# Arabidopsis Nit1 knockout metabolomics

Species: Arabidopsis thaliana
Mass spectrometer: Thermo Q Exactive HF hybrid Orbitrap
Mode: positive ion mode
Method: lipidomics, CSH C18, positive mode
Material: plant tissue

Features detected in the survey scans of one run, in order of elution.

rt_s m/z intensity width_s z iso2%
279 153.872 3.6e5 3 - -
280 198.641 4.0e6 3 - -
280 597.488 3.3e6 3 1 -
280 963.604 2.3e6 4 1 -
280 198.647 2.3e6 3 2 -
280 821.589 2.0e6 3 - -
280 198.892 1.9e6 3 - -
280 777.554 1.7e6 3 - -
280 198.898 1.3e6 2 - -
280 339.290 8.3e5 4 - -
280 199.143 4.4e5 3 - -
280 216.096 8.9e5 2 - -
281 801.540 2.5e6 4 1 -
281 743.485 1.4e6 3 - -
281 815.508 9.1e5 4 - -
281 179.139 5.9e5 3 - -
281 965.608 5.8e5 2 - -
281 864.658 5.6e5 2 - -
281 186.135 5.3e5 2 - -
281 179.143 3.5e5 2 - -
281 718.539 2.7e6 3 1 -
282 324.217 1.9e6 4 1 -
282 601.520 1.9e6 3 1 -
282 773.531 5.4e5 2 - -
282 187.058 4.8e5 3 - -
282 790.560 1.5e6 3 1 -
282 919.559 1.5e6 3 1 -
282 214.106 5.3e5 5 - -
282 951.585 4.0e5 3 - -
282 736.491 2.8e6 3 1 -
282 780.555 1.3e6 12 - -
282 681.473 4.6e5 2 - -
283 874.641 1.1e6 2 1 -
283 801.611 6.0e5 2 - -
283 830.568 3.8e5 2 - -
283 920.630 3.8e5 3 - -
283 768.556 1.9e6 4 - -
283 202.149 5.7e5 3 - -
283 233.112 5.5e5 4 - -
283 967.579 4.0e5 6 - -
